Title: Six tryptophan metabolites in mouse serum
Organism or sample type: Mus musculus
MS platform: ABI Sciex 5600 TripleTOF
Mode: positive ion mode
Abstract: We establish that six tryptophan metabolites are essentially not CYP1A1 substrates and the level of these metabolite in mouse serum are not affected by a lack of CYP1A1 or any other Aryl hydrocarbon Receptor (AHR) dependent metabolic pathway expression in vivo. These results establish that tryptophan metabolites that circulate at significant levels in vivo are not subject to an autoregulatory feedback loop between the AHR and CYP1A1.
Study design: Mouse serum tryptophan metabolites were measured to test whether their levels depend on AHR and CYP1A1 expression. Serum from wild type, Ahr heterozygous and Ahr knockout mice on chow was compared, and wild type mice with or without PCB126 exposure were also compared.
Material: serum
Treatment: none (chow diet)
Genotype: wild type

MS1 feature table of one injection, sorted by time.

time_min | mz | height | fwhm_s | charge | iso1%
19.08 | 621.3057 | 1.8e3 | 10 | - | -
19.08 | 768.5060 | 1.4e3 | 10 | - | -
19.08 | 391.2823 | 1.3e3 | 23 | - | -
19.12 | 879.5656 | 1.7e3 | 26 | - | -
19.12 | 810.0302 | 1.6e3 | 18 | - | -
19.12 | 496.3404 | 1.1e3 | 21 | - | -
19.12 | 84.9946 | 3.3e2 | 18 | - | -
19.17 | 307.2629 | 1.8e3 | 18 | - | -
19.17 | 406.2494 | 5.5e2 | 21 | - | -
19.17 | 122.0943 | 3.2e2 | 26 | - | -
19.21 | 643.2849 | 1.7e3 | 18 | 1 | 45
19.21 | 308.2688 | 1.3e3 | 8 | - | -
19.21 | 356.2947 | 9.9e2 | 26 | - | -
19.21 | 385.3382 | 8.2e2 | 18 | - | -
19.21 | 149.0217 | 5.1e2 | 16 | - | -
19.25 | 432.7568 | 9.2e2 | 28 | - | -
19.25 | 390.7713 | 8.5e2 | 18 | - | -
19.25 | 415.7523 | 8.0e2 | 16 | - | -
19.25 | 595.2538 | 2.5e2 | 16 | - | -
19.30 | 603.2930 | 1.3e3 | 36 | - | -
19.30 | 439.2477 | 5.0e2 | 10 | - | -
19.30 | 126.9609 | 5.0e2 | 41 | - | -
19.30 | 83.9972 | 5.0e2 | 52 | - | -
19.30 | 217.1060 | 2.1e2 | 16 | - | -
19.30 | 158.0014 | 1.6e2 | 21 | - | -
19.34 | 389.2649 | 4.8e2 | 10 | - | -
19.34 | 263.2375 | 1.9e2 | 16 | - | -
19.34 | 397.1811 | 1.3e2 | 13 | - | -
19.34 | 77.3430 | 8.4e1 | 18 | - | -
19.38 | 334.1589 | 1.7e2 | 13 | - | -
19.43 | 362.8048 | 8.0e1 | 21 | - | -
19.47 | 212.8811 | 6.1e2 | 21 | - | -
19.47 | 290.8587 | 3.3e2 | 13 | - | -
19.47 | 353.8336 | 2.8e2 | 16 | - | -
19.47 | 313.8131 | 1.9e2 | 16 | - | -
19.47 | 209.9405 | 1.5e2 | 16 | - | -
19.47 | 215.8873 | 1.2e2 | 16 | - | -
19.47 | 135.9243 | 1.0e2 | 10 | - | -
19.51 | 253.9081 | 4.1e2 | 16 | - | -
19.51 | 429.7362 | 3.4e2 | 16 | - | -
19.51 | 312.8075 | 2.8e2 | 13 | - | -
19.51 | 245.8780 | 2.1e2 | 18 | - | -
19.51 | 368.8408 | 1.8e2 | 18 | - | -
19.51 | 341.0951 | 1.5e2 | 16 | - | -
19.51 | 189.8668 | 1.3e2 | 10 | - | -
19.51 | 365.7873 | 1.2e2 | 16 | - | -
19.51 | 185.1151 | 1.1e2 | 13 | - | -
19.56 | 370.8354 | 6.4e2 | 18 | 1 | 30
19.56 | 283.8270 | 2.2e2 | 13 | - | -
19.56 | 331.8837 | 2.1e2 | 23 | - | -
19.56 | 285.8249 | 1.8e2 | 13 | - | -
19.56 | 99.9354 | 8.8e1 | 21 | - | -
19.60 | 239.0892 | 1.5e2 | 23 | - | -
19.60 | 348.7845 | 1.4e2 | 10 | - | -
19.60 | 173.0785 | 1.2e2 | 21 | - | -
19.60 | 116.0706 | 7.7e1 | 16 | - | -
19.68 | 149.9560 | 2.6e2 | 23 | - | -
19.68 | 177.9143 | 8.9e1 | 21 | - | -
19.68 | 350.8663 | 8.3e1 | 13 | - | -
19.73 | 184.9599 | 7.0e1 | 16 | - | -
19.77 | 320.8766 | 1.4e2 | 18 | - | -
